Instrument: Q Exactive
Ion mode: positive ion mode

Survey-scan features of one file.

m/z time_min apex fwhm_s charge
136.062 14.90 2.8e5 104 -
714.642 14.93 5.6e4 8 -
710.076 14.95 4.9e4 62 -
128.954 15.21 3.1e5 26 -
129.139 15.32 2.7e5 73 -
104.071 15.32 2.3e5 211 -
102.055 15.32 1.7e5 213 -
714.643 15.45 3.8e4 23 -
128.954 15.47 2.9e5 20 -
400.887 15.55 4.8e4 216 -
257.933 15.63 5.5e4 25 -
709.933 15.65 5.9e4 12 -
322.910 15.68 4.4e4 217 -
228.196 15.76 2.3e5 504 -
276.195 15.76 2.1e5 448 -
172.133 15.86 2.1e5 381 -
277.199 15.89 4.5e4 398 -
128.954 15.94 3.1e5 25 -
119.082 16.02 3.6e5 34 -
164.067 16.02 2.3e5 378 -
163.039 16.04 3.9e4 146 -
128.954 16.09 3.3e5 26 -
89.107 16.20 2.3e5 131 -
129.139 16.27 2.7e5 54 -
163.071 16.27 1.5e5 165 -
166.065 16.30 3.8e4 343 -
88.076 16.33 1.6e5 103 -
156.991 16.46 3.9e4 265 -
176.103 16.61 8.3e4 34 -
136.062 16.82 1.5e5 106 -
235.913 16.87 3.9e4 140 -
180.044 16.97 4.8e4 227 -
164.103 17.03 7.2e4 47 -
129.139 17.21 2.7e5 48 -
176.139 17.21 7.9e4 68 -
179.035 17.21 7.1e4 81 -
274.994 17.21 7.0e4 169 -
367.093 17.21 6.4e4 9 -
270.148 17.21 5.4e4 40 -
452.880 17.31 4.7e4 154 -
135.076 17.36 3.7e5 9 -
158.165 17.44 2.6e5 103 -
221.017 17.44 4.4e4 152 -
145.986 17.47 6.1e4 147 -
351.937 17.52 8.5e4 177 -
166.090 17.54 1.6e5 33 1
88.076 17.54 1.4e5 11 -
75.055 17.54 8.3e4 109 -
375.937 17.54 6.5e4 180 -
136.080 17.57 3.8e4 28 -
273.960 17.65 5.4e4 84 -
72.081 17.72 2.5e5 215 -
374.903 17.91 1.1e5 76 1
143.040 17.93 1.1e5 154 -
197.017 17.93 8.5e4 138 -
89.107 17.96 3.0e5 99 -
297.960 17.96 6.6e4 138 -
144.928 18.04 2.0e5 50 -
186.944 18.04 1.4e5 40 1
226.936 18.04 1.1e5 11 1
296.926 18.04 8.4e4 40 -
184.889 18.04 7.8e4 22 -
202.922 18.04 7.4e4 36 -
164.930 18.04 6.7e4 48 -
362.897 18.04 6.1e4 8 -
218.949 18.04 5.7e4 9 -
250.891 18.04 5.6e4 12 -
268.893 18.04 4.7e4 9 -
292.908 18.06 8.8e4 9 -
224.881 18.06 5.8e4 11 -
290.853 18.06 4.6e4 9 -
290.884 18.06 4.1e4 9 -
464.844 18.09 5.5e4 8 -
358.879 18.09 5.4e4 8 -
203.223 18.19 4.0e4 39 -
103.955 18.21 6.6e4 192 -
140.972 18.24 1.7e5 16 -
180.964 18.24 1.2e5 27 -
331.002 18.24 5.0e4 244 -
162.009 18.24 4.0e4 4 -
128.071 18.26 6.0e4 6 -
146.980 18.29 4.7e5 264 -
245.233 18.29 7.1e4 9 -
84.963 18.31 2.8e5 9 -
168.938 18.31 1.2e5 10 -
79.646 18.31 8.6e4 6 -
215.125 18.31 7.5e4 9 -
398.840 18.34 1.2e5 7 -
286.928 18.34 8.5e4 9 -
549.869 18.36 3.1e5 19 -
234.821 18.36 2.4e5 20 -
274.890 18.36 2.0e5 31 -
656.832 18.36 1.9e5 25 -
550.870 18.36 1.8e5 28 -
292.876 18.36 1.7e5 29 -
422.884 18.36 1.7e5 23 -
250.949 18.36 1.7e5 7 -
101.060 18.36 1.2e5 15 -
70.753 18.36 5.3e4 9 -
234.077 18.39 3.6e5 29 -
946.792 18.39 3.6e5 26 -
633.849 18.39 3.4e5 28 -
187.126 18.39 2.6e5 529 -
105.042 18.39 2.3e5 16 -
697.320 18.39 2.1e5 28 -
705.837 18.39 1.6e5 20 -
102.974 18.39 1.1e5 16 -
91.420 18.39 1.1e5 17 -
128.945 18.41 4.3e5 16 -
739.312 18.41 2.7e5 16 -
168.953 18.41 2.6e5 26 -
876.275 18.41 2.6e5 17 -
678.813 18.41 2.6e5 23 -
316.920 18.41 2.5e5 29 -
128.939 18.41 2.5e5 10 -
466.886 18.41 2.4e5 16 -
340.903 18.41 2.4e5 31 -
969.777 18.41 2.3e5 23 -
823.293 18.41 2.0e5 20 -
70.315 18.41 1.8e5 23 -
804.727 18.41 1.8e5 15 -
100.752 18.41 9.5e4 10 -
70.314 18.41 7.6e4 22 -
594.803 18.43 4.8e5 20 -
561.828 18.43 4.1e5 20 -
740.783 18.43 3.6e5 20 -
979.766 18.43 3.5e5 25 -
885.796 18.43 2.8e5 23 -
593.806 18.43 2.6e5 25 -
929.760 18.43 2.6e5 17 -
594.833 18.43 2.4e5 13 -
686.329 18.43 2.2e5 16 -
700.767 18.43 2.2e5 17 -
805.759 18.43 2.2e5 22 -
675.339 18.43 2.0e5 16 -
532.833 18.43 1.8e5 19 -
435.855 18.43 1.8e5 26 -
740.814 18.43 1.6e5 17 -
779.831 18.43 1.6e5 19 -
317.915 18.43 1.6e5 28 -
70.753 18.43 1.5e5 17 -
624.330 18.43 1.5e5 20 -
274.894 18.46 5.1e5 31 -
425.867 18.46 4.9e5 31 -
274.925 18.46 4.8e5 32 -
448.850 18.46 4.3e5 28 -
487.868 18.46 4.1e5 28 -
802.783 18.46 4.1e5 23 -
106.971 18.46 4.1e5 17 -
976.665 18.46 3.9e5 22 -
667.792 18.46 3.6e5 23 -
583.810 18.46 3.3e5 22 -
659.777 18.46 3.2e5 28 1
488.841 18.46 3.0e5 23 -
970.745 18.46 2.9e5 20 -
972.719 18.46 2.9e5 22 -
908.746 18.46 2.7e5 20 -
721.777 18.46 2.7e5 17 -
510.851 18.46 2.5e5 23 -
888.739 18.46 2.4e5 28 -
168.938 18.46 2.3e5 22 -
835.756 18.46 2.2e5 16 -
88.076 18.46 2.0e5 144 -
759.320 18.46 1.9e5 7 -
104.008 18.46 1.8e5 29 -
274.790 18.46 1.8e5 32 -
644.339 18.46 1.7e5 20 -
209.942 18.46 1.5e5 17 -
918.266 18.46 1.5e5 19 -
82.026 18.46 1.3e5 13 -
86.974 18.46 7.9e4 19 -
77.641 18.46 7.7e4 28 -
656.801 18.48 4.7e5 17 -
645.810 18.48 4.4e5 17 -
866.758 18.48 4.3e5 23 -
572.804 18.48 3.8e5 22 -
466.841 18.48 3.5e5 25 -
84.963 18.48 3.5e5 15 -
509.850 18.48 3.4e5 25 -
709.782 18.48 2.7e5 23 -
750.301 18.48 1.9e5 12 -
72.758 18.48 1.8e5 26 -
212.033 18.48 1.8e5 22 -
79.646 18.48 1.5e5 15 -
719.302 18.48 1.4e5 23 -
635.321 18.48 1.3e5 20 -
356.913 18.48 1.3e5 29 -
82.089 18.48 1.3e5 12 -
168.888 18.48 1.3e5 37 -
88.978 18.48 1.3e5 16 -
80.085 18.48 8.3e4 28 -
85.219 18.48 7.8e4 23 -
687.800 18.51 4.9e5 26 -
603.819 18.51 4.7e5 20 -
917.766 18.51 4.6e5 25 -
813.774 18.51 4.4e5 13 -
855.764 18.51 4.3e5 23 -
601.847 18.51 4.2e5 26 -
519.838 18.51 3.5e5 25 -
539.847 18.51 3.4e5 22 -
678.769 18.51 3.3e5 19 -
939.748 18.51 3.3e5 23 -
499.827 18.51 3.2e5 25 -
926.784 18.51 3.2e5 17 -
298.922 18.51 2.6e5 25 -
991.758 18.51 2.4e5 16 -
398.884 18.51 2.1e5 22 -
477.846 18.51 2.1e5 7 -
834.285 18.51 1.9e5 15 2
812.303 18.51 1.8e5 29 -
73.196 18.51 1.6e5 23 -
75.200 18.51 1.6e5 26 -
604.322 18.51 1.6e5 12 -
77.643 18.51 1.5e5 15 -
169.004 18.51 1.2e5 28 -
210.943 18.51 1.2e5 20 -
72.757 18.51 1.1e5 25 -
559.855 18.51 1.0e5 19 -
340.716 18.51 8.4e4 17 -
89.416 18.51 8.3e4 12 -
729.791 18.53 4.5e5 19 -
169.980 18.53 4.1e5 25 -
128.963 18.53 3.8e5 29 -
426.868 18.53 3.3e5 28 -
488.869 18.53 2.9e5 28 -
413.265 18.53 2.7e5 23 -
213.110 18.53 2.6e5 32 -
731.754 18.53 2.5e5 9 -
781.303 18.53 2.4e5 6 2
907.275 18.53 2.4e5 15 2
762.763 18.53 2.3e5 13 -
528.888 18.53 2.3e5 25 -
793.765 18.53 2.3e5 22 -
634.849 18.53 2.1e5 25 -
128.967 18.53 2.1e5 17 -
865.284 18.53 2.1e5 23 -
70.754 18.53 1.6e5 15 -
846.745 18.53 1.5e5 15 -
761.293 18.53 1.4e5 23 -
663.845 18.53 1.2e5 12 -
593.330 18.53 1.2e5 15 -
75.199 18.53 1.0e5 25 -
332.869 18.53 8.1e4 16 -
771.782 18.56 4.6e5 16 -
634.819 18.56 4.6e5 26 -
870.700 18.56 4.5e5 22 -
959.756 18.56 4.5e5 20 -
711.754 18.56 3.9e5 20 -
526.831 18.56 3.0e5 23 -
209.972 18.56 2.6e5 34 -
695.849 18.56 2.1e5 15 -
689.772 18.56 1.8e5 19 -
747.828 18.56 1.8e5 10 -
961.727 18.56 1.6e5 10 -
699.768 18.56 1.6e5 20 -
79.646 18.56 1.4e5 9 -
73.195 18.56 9.0e4 26 -
84.531 18.56 7.4e4 6 -
442.900 18.58 5.0e5 28 -
234.908 18.58 4.8e5 34 -
842.801 18.58 4.6e5 20 -
862.810 18.58 3.6e5 26 -
550.838 18.58 3.4e5 19 -
235.014 18.58 2.7e5 22 -
751.772 18.58 2.6e5 17 -
728.320 18.58 2.6e5 17 -
824.764 18.58 2.5e5 16 -
83.060 18.58 2.4e5 39 -
889.745 18.58 2.2e5 31 -
147.168 18.58 1.9e5 75 -
949.266 18.58 1.9e5 15 -
896.285 18.58 1.8e5 15 2
275.029 18.58 1.8e5 25 -
666.321 18.58 1.6e5 25 -
199.180 18.58 1.4e5 91 -
789.819 18.58 1.3e5 12 -
100.752 18.58 1.2e5 16 -
98.309 18.58 1.0e5 15 -
77.204 18.58 8.6e4 13 -
541.820 18.60 5.0e5 28 -
897.756 18.60 2.4e5 28 -
170.096 18.60 1.6e5 15 -
528.854 18.60 1.4e5 26 -
169.005 18.60 9.1e4 29 -
75.055 18.60 8.4e4 37 -
115.050 18.60 8.0e4 90 -
404.886 18.63 3.4e5 26 -
128.942 18.63 1.8e5 13 -
611.868 18.63 1.8e5 26 -
215.125 18.63 1.4e5 18 -
382.904 18.63 1.4e5 34 -
112.112 18.63 1.1e5 15 -
194.117 18.63 8.2e4 19 -
398.840 18.63 7.0e4 13 -
132.066 18.65 1.1e5 87 -
273.167 18.65 1.1e5 28 -
802.816 18.65 1.0e5 7 -
316.907 18.65 9.4e4 18 -
217.106 18.65 9.3e4 19 -
854.293 18.68 2.1e5 15 -
250.948 18.68 2.0e5 17 -
327.007 18.68 1.5e5 90 -
128.930 18.68 1.1e5 16 -
128.969 18.70 2.5e5 6 -
168.938 18.70 1.9e5 12 -
234.898 18.70 1.1e5 15 -
79.647 18.70 1.0e5 7 -
247.166 18.70 7.9e4 87 -
248.931 18.73 1.5e5 31 -
172.152 18.73 1.1e5 53 -
224.128 18.75 1.1e5 87 -
226.936 18.75 9.5e4 21 -
625.801 18.77 1.4e5 9 -
292.907 18.77 7.9e4 19 -
90.055 18.77 7.7e4 15 -
837.727 18.77 6.9e4 7 -
103.955 18.80 5.2e4 42 -
138.091 18.82 6.0e4 72 -
202.180 18.82 5.8e4 72 -
123.055 18.85 1.1e5 67 -
484.895 18.85 9.1e4 19 -
234.902 18.85 7.6e4 7 -
195.123 18.85 7.4e4 77 -
101.071 18.85 7.2e4 18 -
420.331 18.85 6.1e4 72 -
114.091 18.85 5.6e4 71 -
152.047 18.85 4.8e4 9 -
93.021 18.85 4.5e4 72 -
129.139 18.87 4.8e5 88 1
140.972 18.87 1.7e5 22 -
186.944 18.87 1.2e5 24 -
158.165 18.87 8.3e4 24 -
178.123 18.87 8.1e4 80 -
87.055 18.87 4.2e4 32 -
149.023 18.90 3.8e5 217 1
180.964 18.90 1.4e5 22 -
312.907 18.90 4.9e4 4 -
420.318 18.92 9.2e4 78 -
184.889 18.92 6.3e4 18 -
111.055 18.92 5.3e4 75 -
758.728 18.92 4.6e4 8 -
568.783 18.95 2.0e5 12 -
502.838 18.95 1.8e5 12 -
279.158 18.95 1.1e5 82 -
674.746 18.95 9.2e4 11 -
732.802 18.95 9.2e4 9 -
652.766 18.95 8.6e4 11 -
816.785 18.95 6.6e4 9 -
371.315 18.95 5.5e4 72 -
944.729 18.95 4.6e4 8 -
900.767 18.95 4.6e4 8 -
224.881 18.95 4.6e4 13 -
736.747 18.95 4.4e4 8 -
163.039 18.95 3.8e4 24 -
462.820 18.97 4.0e5 12 -
440.838 18.97 2.4e5 12 -
502.812 18.97 2.2e5 12 -
480.856 18.97 2.0e5 12 -
542.857 18.97 1.6e5 12 -
329.005 18.97 1.5e5 91 -
586.821 18.97 1.3e5 11 -
524.820 18.97 1.3e5 11 -
670.802 18.97 1.2e5 9 -
648.820 18.97 1.1e5 12 -
564.838 18.97 1.1e5 12 -
546.803 18.97 1.1e5 9 -
692.783 18.97 1.1e5 11 -
330.876 18.97 1.0e5 12 -
608.777 18.97 9.8e4 11 -
630.784 18.97 9.6e4 11 -
714.766 18.97 8.4e4 11 -
101.060 18.97 7.5e4 12 -
436.841 18.97 7.4e4 11 -
838.766 18.97 7.1e4 9 -
393.290 18.97 6.6e4 69 -
780.711 18.97 5.8e4 9 -
626.838 18.97 5.5e4 8 -
922.749 18.97 5.4e4 6 -
754.783 18.97 4.8e4 11 -
710.820 18.97 4.8e4 9 -
458.874 18.97 4.1e4 9 -
418.856 19.00 3.4e5 12 -
224.912 19.00 3.4e5 12 -
608.802 19.00 1.2e5 14 -
144.921 19.00 9.2e4 8 -
690.721 19.00 4.9e4 6 -
190.050 19.00 4.6e4 66 -
398.846 19.00 4.4e4 8 -
624.749 19.00 4.2e4 9 -
312.891 19.02 3.6e5 12 -
268.902 19.02 2.0e5 12 -
228.909 19.02 1.9e5 14 -
396.874 19.02 1.7e5 14 -
186.918 19.02 1.6e5 14 -
518.787 19.02 1.3e5 8 -
144.933 19.02 1.2e5 14 -
456.812 19.02 1.0e5 11 -
580.812 19.02 7.9e4 9 -
664.793 19.02 6.5e4 11 -
144.881 19.02 6.2e4 14 -
